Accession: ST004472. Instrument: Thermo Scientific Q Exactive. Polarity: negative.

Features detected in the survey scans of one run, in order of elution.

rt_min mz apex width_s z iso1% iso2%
8.98 202.045 9.9e4 13 - - -
8.98 348.139 9.1e4 8 - - -
8.98 448.102 7.5e4 11 - - -
8.98 445.091 7.5e4 13 - - -
8.98 450.085 7.1e4 10 - - -
8.98 338.037 7.0e4 13 - - -
8.98 258.921 6.7e4 8 - - -
8.98 577.204 6.5e4 10 - - -
8.98 284.095 6.4e4 13 - - -
8.98 532.175 6.4e4 10 - - -
8.98 398.123 6.0e4 15 - - -
8.98 327.086 5.8e4 8 - - -
8.98 158.126 5.1e4 106 - - -
8.98 442.084 5.0e4 10 - - -
8.98 425.123 4.9e4 20 - - -
8.98 167.034 4.9e4 10 - - -
8.98 261.059 4.5e4 14 - - -
8.98 153.868 4.5e4 7 - - -
8.98 314.905 4.2e4 11 - - -
8.98 452.083 4.0e4 6 - - -
8.98 412.125 3.8e4 10 - - -
8.98 180.066 3.7e4 49 - - -
8.98 171.066 3.7e4 20 - - -
9.01 322.060 3.5e5 21 1 20 -
9.01 143.107 3.3e5 331 1 10 -
9.01 302.106 2.3e5 14 - - -
9.01 340.033 1.4e5 18 - - -
9.01 146.061 1.4e5 20 - - -
9.01 306.083 1.3e5 27 - - -
9.01 148.906 1.2e5 18 - - -
9.01 115.920 9.0e4 11 - - -
9.01 409.091 6.4e4 13 - - -
9.01 168.041 6.0e4 64 - - -
9.01 163.063 4.8e4 20 - - -
9.01 367.106 4.6e4 14 - - -
9.01 157.024 4.5e4 24 - - -
9.01 99.046 3.6e4 84 - - -
9.03 119.050 3.2e5 15 1 10 -
9.03 221.800 1.6e5 15 - - -
9.03 223.798 1.6e5 18 - - -
9.03 248.054 1.0e5 20 - - -
9.03 225.795 8.9e4 20 - - -
9.03 203.868 8.5e4 20 - - -
9.03 391.125 7.5e4 14 - - -
9.03 403.074 5.7e4 14 - - -
9.03 250.145 5.1e4 113 - - -
9.03 145.050 4.9e4 40 - - -
9.03 298.016 4.7e4 25 - - -
9.03 118.004 4.3e4 17 - - -
9.03 342.028 4.2e4 18 - - -
9.03 304.033 3.8e4 15 - - -
9.05 214.833 2.7e5 17 - - -
9.05 165.141 2.5e5 11 - - -
9.05 201.124 1.5e5 10 - - -
9.05 72.009 1.5e5 14 - - -
9.05 204.099 1.2e5 13 - - -
9.05 262.048 9.7e4 20 - - -
9.05 185.154 8.2e4 111 - - -
9.05 240.075 7.5e4 10 - - -
9.05 216.830 7.0e4 20 - - -
9.05 332.011 5.2e4 10 - - -
9.05 78.919 4.9e4 7 - - -
9.05 209.949 4.7e4 11 - - -
9.05 183.102 4.6e4 58 - - -
9.05 134.024 4.5e4 23 - - -
9.05 200.173 4.3e4 24 - - -
9.05 352.212 4.3e4 8 - - -
9.05 136.893 4.1e4 11 - - -
9.08 249.049 1.6e5 17 - - -
9.08 148.040 1.5e5 37 - - -
9.08 147.101 8.3e4 10 - - -
9.08 123.945 7.7e4 14 - - -
9.08 205.867 5.7e4 30 - - -
9.08 126.056 4.7e4 11 - - -
9.08 166.072 4.2e4 17 - - -
9.08 105.960 3.5e4 96 - - -
9.10 218.006 1.5e5 37 - - -
9.10 238.039 9.3e4 23 - - -
9.10 385.108 8.9e4 17 - - -
9.10 256.006 7.4e4 21 - - -
9.10 210.040 7.0e4 10 - - -
9.10 213.186 6.0e4 114 - - -
9.10 411.140 5.4e4 17 - - -
9.10 433.135 4.7e4 15 - - -
9.10 160.935 3.7e4 15 - - -
9.10 125.035 3.5e4 11 - - -
9.12 144.045 1.4e5 36 - - -
9.12 216.051 7.9e4 8 - - -
9.12 123.858 6.0e4 13 - - -
9.12 273.972 4.5e4 13 - - -
9.15 189.070 3.6e5 10 - - -
9.15 88.040 1.6e5 4 - - -
9.15 164.036 9.0e4 9 - - -
9.15 286.067 8.8e4 30 - - -
9.15 123.946 7.7e4 23 - - -
9.15 207.077 5.4e4 31 - - -
9.15 164.097 5.3e4 13 - - -
9.15 130.931 3.6e4 11 - - -
9.17 186.103 3.2e5 110 - - -
9.17 101.061 3.0e5 127 - - -
9.17 109.040 2.8e5 60 - - -
9.17 280.050 1.2e5 25 - - -
9.17 72.009 7.7e4 15 - - -
9.17 262.022 5.4e4 21 - - -
9.17 236.992 3.6e4 72 - - -
9.17 211.134 3.6e4 103 - - -
9.19 346.015 9.7e4 11 - - -
9.19 190.051 8.0e4 16 - - -
9.19 124.905 8.0e4 51 - - -
9.19 334.020 5.9e4 10 - - -
9.19 219.006 5.9e4 6 - - -
9.19 328.078 4.6e4 24 - - -
9.19 344.025 4.3e4 14 - - -
9.19 404.064 4.1e4 13 - - -
9.22 445.199 2.5e5 9 1 19 -
9.22 318.028 2.0e5 11 - - -
9.22 240.085 1.2e5 15 - - -
9.22 388.184 7.3e4 15 - - -
9.22 444.203 7.0e4 10 - - -
9.22 298.044 6.7e4 10 - - -
9.22 128.045 6.4e4 25 - - -
9.22 405.164 5.8e4 10 - - -
9.22 282.096 5.8e4 18 - - -
9.22 400.054 5.7e4 9 - - -
9.22 157.872 4.6e4 14 - - -
9.22 99.045 4.6e4 14 - - -
9.22 336.017 4.6e4 9 - - -
9.22 392.068 4.1e4 11 - - -
9.22 382.109 3.9e4 9 - - -
9.22 171.020 3.7e4 25 - - -
9.24 300.106 3.5e5 10 1 14 -
9.24 219.100 3.1e5 20 - - -
9.24 321.080 1.5e5 18 - - -
9.24 459.196 1.2e5 7 - - -
9.24 244.099 1.2e5 20 - - -
9.24 242.151 9.5e4 13 - - -
9.24 437.504 5.7e4 6 - - -
9.24 316.071 4.0e4 14 - - -
9.24 361.039 4.0e4 9 - - -
9.27 364.124 7.4e4 15 - - -
9.27 183.004 4.2e4 23 - - -
9.29 217.999 4.1e5 7 - - -
9.29 112.985 1.3e5 108 - - -
9.29 123.988 5.6e4 13 - - -
9.29 322.088 4.3e4 7 - - -
9.29 143.991 3.7e4 13 - - -
9.29 165.055 3.7e4 34 - - -
9.31 181.073 3.2e5 11 1 12 -
9.34 235.061 3.7e4 22 - - -
9.34 153.922 3.7e4 10 - - -
9.36 164.139 3.1e5 10 - - -
9.36 317.148 2.2e5 11 - - -
9.36 218.006 2.1e5 17 - - -
9.36 130.069 1.8e5 14 - - -
9.36 233.064 1.0e5 34 - - -
9.36 162.056 8.0e4 41 - - -
9.36 145.050 4.9e4 7 - - -
9.36 176.983 3.9e4 16 - - -
9.38 194.045 3.6e5 8 - - -
9.38 219.077 1.2e5 11 - - -
9.38 295.166 9.4e4 8 - - -
9.38 356.171 7.0e4 21 - - -
9.38 157.871 7.0e4 18 - - -
9.38 170.082 6.5e4 15 - - -
9.38 303.119 5.4e4 17 - - -
9.38 352.213 5.0e4 25 - - -
9.38 311.043 4.9e4 12 - - -
9.41 306.049 2.1e5 12 - - -
9.41 242.078 1.5e5 8 1 28 -
9.41 260.083 1.2e5 45 - - -
9.41 117.928 9.2e4 11 - - -
9.41 171.832 8.7e4 12 - - -
9.41 85.029 8.5e4 110 - - -
9.41 138.860 6.6e4 10 - - -
9.41 351.123 6.2e4 7 - - -
9.41 89.035 5.8e4 8 - - -
9.41 163.040 5.4e4 29 - - -
9.43 236.105 1.8e5 15 - - -
9.43 228.064 1.6e5 17 - - -
9.43 382.117 1.4e5 10 - - -
9.43 409.147 1.2e5 14 - - -
9.43 299.137 1.2e5 12 - - -
9.43 371.180 1.1e5 7 - - -
9.43 180.041 7.5e4 20 - - -
9.43 226.013 6.4e4 27 - - -
9.43 218.140 5.9e4 8 - - -
9.43 393.085 5.6e4 12 - - -
9.45 188.046 4.1e5 15 - - -
9.45 221.800 4.0e5 15 - - -
9.45 167.836 3.0e5 10 - - -
9.45 430.223 2.2e5 11 1 13 -
9.45 225.795 2.2e5 14 - - -
9.45 149.944 2.1e5 92 - - -
9.45 113.061 1.9e5 15 - - -
9.45 343.172 1.7e5 15 - - -
9.45 377.122 1.2e5 11 - - -
9.45 214.069 1.1e5 20 - - -
9.45 222.021 1.0e5 17 - - -
9.45 384.115 8.3e4 7 - - -
9.45 335.105 8.1e4 10 - - -
